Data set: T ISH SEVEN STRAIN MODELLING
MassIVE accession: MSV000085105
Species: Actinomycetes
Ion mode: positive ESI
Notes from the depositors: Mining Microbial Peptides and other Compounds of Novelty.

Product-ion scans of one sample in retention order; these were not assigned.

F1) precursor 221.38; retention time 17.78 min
73.58 (10), 83.00 (6), 87.43 (6), 196.63 (11), 196.71 (34), 196.79 (11), 202.02 (14), 202.10 (54), 202.18 (13), 221.38 (100)

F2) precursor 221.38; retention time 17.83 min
73.58 (12), 83.00 (6), 87.43 (6), 196.63 (10), 196.71 (31), 196.79 (9), 202.01 (12), 202.10 (56), 202.18 (12), 221.38 (100)

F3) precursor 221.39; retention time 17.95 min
73.58 (13), 83.01 (7), 87.43 (6), 196.63 (11), 196.71 (33), 196.79 (10), 202.01 (17), 202.09 (55), 202.18 (15), 221.39 (100)

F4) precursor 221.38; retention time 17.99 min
73.58 (13), 83.00 (6), 87.43 (8), 196.63 (11), 196.71 (33), 196.79 (10), 202.01 (15), 202.10 (56), 202.18 (13), 221.38 (100)

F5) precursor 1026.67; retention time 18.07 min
294.30 (100), 332.03 (38), 441.27 (12), 473.32 (13), 586.40 (53), 685.45 (21), 701.43 (10), 786.84 (14), 800.49 (12), 858.49 (12)

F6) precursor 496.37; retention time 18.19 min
196.71 (32), 202.01 (13), 202.09 (52), 202.11 (15), 202.17 (12), 221.38 (100), 294.27 (10), 294.30 (45), 332.02 (18), 382.29 (33)

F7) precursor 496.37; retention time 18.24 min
196.62 (12), 196.70 (35), 196.78 (9), 202.00 (14), 202.09 (57), 202.17 (16), 221.39 (100), 294.31 (47), 332.04 (18), 382.29 (37)

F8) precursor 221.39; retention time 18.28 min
73.58 (12), 83.01 (5), 87.42 (6), 196.62 (11), 196.70 (32), 196.78 (12), 202.00 (15), 202.09 (55), 202.17 (14), 221.39 (100)

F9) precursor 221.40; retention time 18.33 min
73.58 (15), 83.01 (7), 87.42 (7), 196.62 (11), 196.70 (32), 196.78 (10), 202.01 (14), 202.09 (52), 202.18 (14), 221.40 (100)

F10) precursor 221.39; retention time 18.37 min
73.57 (10), 83.01 (5), 87.42 (7), 183.18 (3), 196.62 (10), 196.70 (31), 196.78 (11), 202.01 (15), 202.09 (57), 221.39 (100)

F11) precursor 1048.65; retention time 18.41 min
294.26 (15), 294.30 (100), 294.35 (24), 332.04 (35), 594.34 (17), 707.43 (75), 732.49 (20), 786.78 (19), 804.47 (90), 935.56 (39)

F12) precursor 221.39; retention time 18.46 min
73.57 (16), 87.42 (8), 196.62 (9), 196.70 (33), 196.75 (8), 196.78 (9), 202.01 (12), 202.09 (57), 202.18 (13), 221.40 (100)

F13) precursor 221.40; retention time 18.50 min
73.58 (15), 87.42 (8), 196.62 (12), 196.65 (7), 196.70 (33), 196.78 (11), 202.01 (12), 202.09 (58), 202.18 (14), 221.40 (100)

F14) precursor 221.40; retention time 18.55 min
73.58 (12), 83.01 (7), 87.42 (5), 111.21 (3), 196.62 (11), 196.70 (33), 196.78 (10), 202.09 (57), 202.17 (11), 221.40 (100)

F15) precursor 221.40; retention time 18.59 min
73.58 (17), 196.61 (11), 196.65 (9), 196.69 (33), 196.77 (11), 202.00 (14), 202.09 (54), 202.17 (13), 221.40 (100), 221.42 (11)

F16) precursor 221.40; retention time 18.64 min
73.57 (13), 83.01 (6), 87.42 (6), 196.61 (10), 196.69 (33), 196.77 (10), 202.00 (16), 202.08 (56), 202.17 (15), 221.40 (100)

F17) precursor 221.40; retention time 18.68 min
73.57 (18), 87.42 (7), 196.61 (10), 196.65 (8), 196.69 (35), 196.77 (8), 202.00 (13), 202.08 (58), 202.17 (13), 221.41 (100)

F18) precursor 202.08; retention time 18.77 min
55.35 (30), 73.56 (20), 196.61 (19), 196.64 (14), 196.69 (60), 196.77 (18), 202.00 (18), 202.08 (100), 202.10 (17), 202.17 (21)

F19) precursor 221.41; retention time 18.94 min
73.58 (11), 83.01 (4), 87.42 (7), 196.61 (10), 196.69 (32), 196.77 (12), 202.01 (12), 202.09 (58), 202.17 (11), 221.41 (100)

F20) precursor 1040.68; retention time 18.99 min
294.30 (100), 332.02 (36), 487.34 (13), 563.02 (12), 600.42 (36), 685.45 (12), 715.43 (9), 786.76 (16), 858.39 (9), 1000.47 (9)

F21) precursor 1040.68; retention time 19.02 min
294.28 (100), 294.31 (40), 332.02 (44), 487.34 (24), 563.00 (16), 600.42 (74), 685.45 (38), 715.45 (20), 786.76 (21), 814.52 (18)

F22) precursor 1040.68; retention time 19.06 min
294.25 (100), 332.02 (38), 441.27 (18), 487.34 (29), 600.42 (66), 601.42 (31), 685.45 (34), 686.45 (17), 715.45 (13), 786.76 (13)

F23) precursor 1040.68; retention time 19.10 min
294.31 (99), 332.01 (39), 374.25 (16), 441.27 (21), 487.34 (33), 600.42 (100), 601.42 (38), 685.45 (45), 686.45 (18), 715.44 (22)

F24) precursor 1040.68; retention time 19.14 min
294.22 (16), 294.25 (32), 294.28 (100), 312.05 (12), 332.01 (48), 562.99 (15), 600.42 (12), 601.43 (11), 786.74 (14), 858.35 (21)

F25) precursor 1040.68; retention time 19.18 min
294.31 (100), 294.36 (8), 332.00 (37), 363.86 (9), 562.20 (8), 562.98 (10), 602.42 (8), 786.75 (16), 858.41 (9), 1000.40 (8)

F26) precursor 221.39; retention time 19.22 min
73.58 (13), 83.00 (7), 87.42 (7), 196.61 (12), 196.69 (31), 196.77 (10), 202.00 (15), 202.09 (56), 202.17 (16), 221.39 (100)

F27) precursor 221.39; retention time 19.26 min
73.57 (17), 83.00 (6), 87.42 (7), 183.79 (3), 196.61 (9), 196.69 (33), 196.77 (10), 202.09 (56), 202.44 (3), 221.39 (100)

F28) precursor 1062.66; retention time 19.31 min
294.31 (75), 332.01 (29), 463.25 (21), 594.35 (18), 707.43 (74), 746.50 (24), 786.77 (13), 818.49 (100), 858.11 (12), 949.58 (44)

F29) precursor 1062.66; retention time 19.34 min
294.31 (44), 332.02 (19), 463.25 (18), 594.34 (14), 707.43 (67), 746.50 (18), 786.77 (8), 818.48 (100), 836.49 (9), 949.58 (48)

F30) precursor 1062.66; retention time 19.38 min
294.32 (93), 332.02 (36), 463.25 (32), 594.34 (26), 707.43 (93), 708.43 (46), 818.49 (100), 819.49 (67), 949.59 (39), 950.59 (36)

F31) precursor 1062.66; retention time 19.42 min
294.33 (100), 294.36 (20), 332.00 (39), 463.25 (25), 707.43 (57), 708.43 (52), 818.48 (71), 819.49 (61), 949.57 (27), 950.58 (43)

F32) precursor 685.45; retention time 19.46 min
196.69 (34), 196.77 (10), 202.01 (14), 202.09 (55), 202.11 (11), 202.17 (13), 221.40 (100), 294.30 (42), 294.33 (17), 332.00 (17)

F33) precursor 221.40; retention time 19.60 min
73.57 (14), 83.00 (5), 87.42 (6), 196.61 (9), 196.69 (34), 196.77 (10), 202.01 (15), 202.09 (57), 202.18 (15), 221.40 (100)

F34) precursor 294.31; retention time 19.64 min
83.00 (5), 87.42 (8), 183.86 (3), 196.69 (33), 196.78 (11), 202.01 (13), 202.09 (58), 202.17 (11), 221.40 (100), 294.34 (44)

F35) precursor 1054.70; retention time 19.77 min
294.21 (8), 294.27 (100), 332.01 (36), 360.22 (8), 363.87 (9), 563.00 (9), 614.44 (12), 786.76 (15), 809.11 (11), 858.42 (11)

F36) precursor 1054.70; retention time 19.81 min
294.29 (100), 332.02 (44), 501.35 (26), 563.00 (15), 614.44 (53), 685.45 (30), 786.77 (21), 809.07 (18), 828.54 (16), 858.49 (13)

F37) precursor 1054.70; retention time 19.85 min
294.27 (100), 294.32 (11), 332.02 (40), 501.35 (16), 562.99 (11), 614.43 (39), 615.44 (24), 685.45 (19), 786.77 (11), 858.37 (12)

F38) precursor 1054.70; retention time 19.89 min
294.29 (84), 294.32 (35), 332.01 (37), 441.27 (18), 501.35 (38), 614.43 (100), 615.44 (35), 685.45 (44), 729.46 (23), 828.53 (18)

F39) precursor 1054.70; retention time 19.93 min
294.32 (100), 294.35 (27), 332.01 (38), 563.00 (15), 614.44 (17), 615.43 (23), 616.44 (13), 686.46 (10), 786.77 (15), 858.30 (18)

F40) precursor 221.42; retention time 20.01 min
73.58 (11), 73.58 (10), 196.61 (10), 196.64 (8), 196.69 (32), 196.77 (11), 202.00 (14), 202.09 (56), 202.17 (15), 221.42 (100)

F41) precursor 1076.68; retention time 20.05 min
294.32 (100), 332.00 (37), 463.25 (24), 562.96 (14), 594.35 (24), 707.43 (96), 760.52 (19), 786.77 (14), 832.50 (96), 963.59 (44)

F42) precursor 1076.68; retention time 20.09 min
294.31 (63), 332.02 (24), 391.27 (11), 463.25 (23), 594.34 (18), 707.43 (75), 760.52 (18), 832.50 (100), 850.52 (13), 963.60 (47)

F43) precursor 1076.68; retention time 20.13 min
294.31 (55), 332.03 (20), 463.25 (25), 594.35 (22), 707.43 (92), 708.43 (39), 832.50 (100), 833.51 (54), 963.60 (38), 964.60 (27)

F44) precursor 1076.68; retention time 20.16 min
294.31 (30), 463.25 (24), 594.34 (19), 707.43 (82), 708.43 (28), 760.52 (17), 832.50 (100), 833.50 (50), 963.60 (40), 964.60 (24)

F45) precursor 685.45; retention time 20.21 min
196.62 (10), 196.70 (33), 196.78 (12), 202.00 (15), 202.09 (54), 202.17 (16), 221.42 (100), 294.32 (48), 332.02 (17), 441.27 (24)

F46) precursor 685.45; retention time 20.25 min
196.61 (10), 196.69 (33), 196.77 (10), 202.00 (13), 202.09 (54), 202.17 (11), 221.42 (100), 294.31 (50), 332.02 (17), 441.27 (22)

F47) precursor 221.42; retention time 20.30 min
73.58 (17), 87.42 (7), 196.61 (10), 196.64 (8), 196.69 (34), 196.77 (10), 202.00 (14), 202.09 (57), 202.17 (14), 221.43 (100)

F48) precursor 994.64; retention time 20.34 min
294.30 (100), 294.33 (13), 332.02 (35), 562.93 (13), 667.44 (13), 685.45 (100), 786.75 (15), 858.40 (14), 863.55 (14), 881.55 (12)

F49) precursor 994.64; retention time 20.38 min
294.31 (69), 312.05 (8), 332.03 (27), 441.27 (10), 667.44 (16), 685.45 (100), 786.75 (10), 835.55 (8), 863.55 (13), 881.56 (13)

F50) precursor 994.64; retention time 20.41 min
294.33 (100), 332.03 (38), 562.92 (13), 653.45 (13), 685.45 (96), 686.45 (53), 786.75 (20), 809.11 (13), 863.55 (12), 882.56 (14)

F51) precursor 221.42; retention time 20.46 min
73.58 (14), 83.01 (7), 196.61 (10), 196.64 (8), 196.69 (33), 196.77 (11), 202.00 (14), 202.09 (58), 202.17 (13), 221.42 (100)

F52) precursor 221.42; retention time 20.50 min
73.58 (12), 83.01 (4), 87.42 (7), 183.63 (4), 196.69 (32), 196.77 (12), 202.00 (12), 202.09 (58), 202.17 (12), 221.43 (100)

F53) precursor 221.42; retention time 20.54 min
73.57 (10), 83.01 (6), 87.42 (6), 183.85 (3), 196.61 (10), 196.69 (31), 202.01 (13), 202.09 (55), 202.17 (12), 221.42 (100)

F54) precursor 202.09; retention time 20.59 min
55.36 (28), 73.58 (19), 83.01 (10), 87.42 (13), 196.61 (18), 196.69 (56), 196.77 (17), 202.00 (23), 202.09 (100), 202.17 (23)

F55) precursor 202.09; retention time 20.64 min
55.36 (29), 73.58 (27), 83.01 (11), 87.42 (13), 196.61 (21), 196.69 (57), 196.77 (20), 202.00 (24), 202.09 (100), 202.17 (21)

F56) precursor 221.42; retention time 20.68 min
73.57 (11), 196.61 (9), 196.64 (8), 196.69 (33), 196.77 (9), 202.01 (13), 202.07 (13), 202.09 (55), 202.17 (14), 221.43 (100)

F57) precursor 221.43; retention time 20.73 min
73.58 (14), 83.01 (6), 87.42 (6), 196.61 (10), 196.69 (33), 196.77 (10), 202.00 (12), 202.08 (57), 202.17 (14), 221.43 (100)

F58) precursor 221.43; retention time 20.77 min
73.58 (11), 73.58 (11), 196.61 (10), 196.64 (7), 196.69 (32), 196.77 (10), 202.00 (16), 202.09 (57), 202.17 (13), 221.42 (100)

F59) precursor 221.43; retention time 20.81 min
73.58 (15), 83.00 (5), 87.42 (6), 183.84 (3), 196.61 (11), 196.69 (33), 196.77 (11), 202.09 (52), 202.17 (11), 221.43 (100)

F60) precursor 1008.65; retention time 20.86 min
294.32 (85), 332.02 (34), 441.27 (11), 562.89 (10), 667.44 (14), 685.45 (100), 786.73 (16), 858.13 (10), 877.57 (16), 895.57 (16)

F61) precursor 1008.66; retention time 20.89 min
294.31 (21), 332.03 (9), 441.27 (11), 554.35 (8), 568.39 (9), 667.43 (15), 685.45 (100), 849.57 (8), 877.56 (15), 895.57 (16)

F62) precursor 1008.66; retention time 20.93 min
294.30 (24), 441.27 (14), 554.35 (11), 568.39 (13), 667.44 (14), 685.45 (100), 686.45 (38), 877.57 (16), 878.56 (11), 895.57 (15)

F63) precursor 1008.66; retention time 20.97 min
294.32 (19), 441.27 (13), 554.35 (11), 568.39 (14), 667.44 (14), 685.45 (100), 686.45 (42), 877.56 (18), 878.57 (12), 895.57 (15)

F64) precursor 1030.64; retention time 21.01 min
294.29 (29), 463.25 (44), 481.26 (23), 594.34 (42), 707.43 (79), 714.48 (49), 786.46 (100), 804.47 (30), 917.55 (68), 958.65 (36)

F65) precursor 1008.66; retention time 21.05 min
294.27 (51), 332.02 (20), 569.40 (16), 685.45 (39), 686.45 (100), 687.45 (88), 878.57 (14), 879.57 (20), 896.58 (17), 897.58 (27)

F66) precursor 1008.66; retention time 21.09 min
294.31 (49), 332.00 (18), 668.44 (16), 685.45 (42), 686.45 (100), 687.45 (78), 878.56 (14), 879.57 (22), 896.57 (13), 897.58 (22)

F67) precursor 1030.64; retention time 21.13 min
294.32 (30), 463.25 (48), 481.26 (20), 594.34 (45), 707.43 (76), 714.48 (49), 786.46 (100), 804.47 (27), 917.55 (70), 958.65 (33)

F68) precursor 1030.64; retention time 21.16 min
391.27 (35), 463.25 (52), 594.35 (49), 707.43 (88), 708.43 (34), 714.48 (46), 786.46 (100), 787.46 (48), 917.55 (59), 918.55 (37)

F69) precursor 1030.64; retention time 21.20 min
294.28 (65), 463.25 (64), 594.34 (51), 707.43 (97), 708.43 (60), 714.48 (52), 786.46 (100), 787.46 (79), 917.56 (61), 918.56 (66)

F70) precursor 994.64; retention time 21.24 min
294.26 (23), 294.29 (83), 332.02 (35), 562.91 (10), 653.42 (20), 671.43 (100), 672.43 (55), 786.72 (14), 858.33 (12), 895.56 (13)

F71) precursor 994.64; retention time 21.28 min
294.29 (46), 294.32 (11), 332.00 (19), 441.27 (11), 653.42 (20), 667.46 (12), 671.43 (100), 672.43 (32), 863.54 (10), 895.57 (13)

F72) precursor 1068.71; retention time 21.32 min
294.24 (7), 294.31 (15), 294.34 (100), 332.01 (38), 562.92 (12), 699.47 (6), 786.73 (16), 858.31 (13), 890.85 (9), 1000.30 (7)

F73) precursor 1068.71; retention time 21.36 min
294.33 (100), 312.05 (8), 332.00 (39), 360.18 (8), 363.86 (13), 562.92 (10), 786.73 (17), 809.14 (9), 858.39 (13), 893.74 (7)

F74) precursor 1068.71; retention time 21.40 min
294.32 (100), 312.05 (10), 331.99 (38), 360.38 (7), 561.39 (8), 562.54 (9), 562.93 (14), 786.74 (15), 809.05 (10), 858.49 (14)

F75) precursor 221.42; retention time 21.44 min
73.57 (16), 196.61 (11), 196.64 (9), 196.69 (32), 196.77 (11), 202.00 (13), 202.07 (7), 202.09 (56), 202.17 (11), 221.43 (100)

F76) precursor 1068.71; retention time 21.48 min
294.31 (100), 294.35 (29), 332.02 (38), 359.79 (8), 562.56 (8), 562.96 (13), 786.73 (20), 804.51 (8), 858.38 (13), 890.25 (12)

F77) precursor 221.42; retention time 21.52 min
73.57 (16), 83.00 (6), 87.42 (5), 196.61 (11), 196.69 (33), 196.77 (9), 202.00 (13), 202.09 (54), 202.17 (14), 221.42 (100)

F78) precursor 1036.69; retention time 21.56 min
294.27 (100), 332.01 (44), 363.87 (8), 562.19 (10), 562.97 (11), 685.45 (18), 786.75 (17), 858.35 (14), 979.70 (9), 1000.36 (8)

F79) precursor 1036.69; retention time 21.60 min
294.32 (100), 332.01 (40), 363.86 (12), 562.21 (10), 562.98 (11), 685.45 (17), 786.73 (16), 809.24 (11), 858.33 (12), 979.70 (9)

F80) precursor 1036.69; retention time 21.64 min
294.23 (9), 294.31 (100), 294.36 (15), 294.40 (8), 312.04 (8), 332.00 (39), 360.41 (10), 562.97 (12), 786.74 (20), 858.37 (13)

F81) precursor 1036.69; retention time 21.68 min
294.31 (100), 294.36 (11), 294.39 (9), 332.01 (37), 561.06 (10), 562.99 (13), 786.74 (18), 809.12 (9), 858.37 (10), 1000.42 (11)

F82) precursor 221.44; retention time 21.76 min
67.06 (3), 73.58 (15), 83.00 (7), 87.42 (7), 172.94 (3), 196.60 (9), 196.68 (32), 196.77 (10), 202.08 (56), 221.44 (100)

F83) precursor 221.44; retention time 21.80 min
73.58 (16), 87.42 (7), 196.61 (11), 196.64 (6), 196.69 (33), 196.77 (11), 202.00 (15), 202.08 (57), 202.17 (15), 221.44 (100)

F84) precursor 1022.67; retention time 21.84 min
294.31 (19), 441.27 (10), 582.41 (8), 667.44 (14), 681.48 (7), 685.45 (100), 863.58 (9), 891.58 (14), 909.59 (16), 986.64 (8)

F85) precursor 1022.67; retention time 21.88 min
294.31 (15), 441.27 (12), 554.35 (10), 582.41 (14), 667.44 (15), 685.45 (100), 686.45 (28), 794.56 (9), 891.58 (18), 909.59 (18)

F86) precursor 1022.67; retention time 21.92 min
441.27 (11), 554.35 (9), 582.41 (10), 667.44 (18), 681.48 (9), 685.45 (100), 686.45 (35), 891.58 (13), 909.59 (15), 910.59 (8)

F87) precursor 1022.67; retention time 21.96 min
294.31 (42), 332.01 (18), 583.41 (19), 668.44 (17), 685.45 (45), 686.45 (100), 687.45 (80), 892.58 (19), 893.58 (29), 911.60 (24)

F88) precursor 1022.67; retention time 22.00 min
294.30 (35), 332.00 (15), 583.41 (15), 668.44 (14), 685.45 (43), 686.45 (100), 687.45 (70), 892.58 (18), 893.58 (25), 911.60 (25)

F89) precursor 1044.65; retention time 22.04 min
294.32 (36), 391.27 (27), 463.25 (39), 594.34 (36), 707.43 (73), 728.49 (47), 800.48 (100), 818.49 (25), 931.57 (68), 972.67 (32)

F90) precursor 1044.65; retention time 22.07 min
294.31 (40), 391.27 (25), 463.25 (42), 594.34 (42), 707.43 (79), 728.49 (50), 800.48 (100), 818.49 (27), 931.57 (68), 972.67 (33)

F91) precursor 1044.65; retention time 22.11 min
294.33 (52), 463.25 (52), 594.35 (46), 707.43 (83), 708.43 (44), 728.49 (47), 800.48 (100), 801.48 (63), 931.57 (65), 932.57 (52)

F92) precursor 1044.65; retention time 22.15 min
294.31 (38), 463.25 (48), 594.35 (40), 707.43 (81), 708.43 (38), 728.49 (45), 800.48 (100), 801.48 (57), 931.57 (61), 932.57 (41)

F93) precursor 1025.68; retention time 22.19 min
294.33 (100), 332.00 (37), 685.44 (12), 686.45 (38), 687.45 (56), 688.46 (44), 786.74 (15), 809.06 (13), 894.59 (18), 912.59 (17)

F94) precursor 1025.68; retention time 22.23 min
294.29 (20), 294.33 (100), 294.37 (15), 332.00 (39), 686.45 (42), 687.46 (60), 688.46 (39), 786.76 (17), 894.59 (18), 912.60 (15)

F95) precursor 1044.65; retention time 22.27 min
294.30 (30), 294.32 (100), 331.99 (35), 708.43 (40), 709.44 (21), 729.50 (21), 801.48 (50), 802.48 (31), 932.57 (26), 933.58 (40)

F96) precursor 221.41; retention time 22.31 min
73.59 (15), 77.52 (3), 83.00 (5), 87.42 (6), 196.61 (9), 196.69 (35), 196.77 (9), 202.09 (56), 202.17 (16), 221.41 (100)

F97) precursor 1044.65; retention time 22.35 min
294.34 (100), 332.01 (37), 463.25 (18), 708.43 (25), 709.43 (17), 729.49 (20), 801.48 (38), 802.48 (28), 932.58 (20), 933.58 (20)

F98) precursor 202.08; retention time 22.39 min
55.35 (28), 73.58 (25), 83.00 (9), 87.42 (13), 196.61 (18), 196.69 (56), 196.77 (20), 202.00 (23), 202.09 (100), 202.17 (25)

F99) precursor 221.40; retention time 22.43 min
62.45 (3), 73.59 (12), 83.00 (6), 87.42 (6), 196.70 (32), 196.77 (10), 202.00 (12), 202.09 (55), 202.17 (14), 221.41 (100)

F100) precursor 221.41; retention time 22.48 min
73.59 (15), 83.00 (7), 87.42 (6), 196.61 (10), 196.69 (30), 196.77 (11), 202.00 (14), 202.09 (57), 202.17 (16), 221.42 (100)
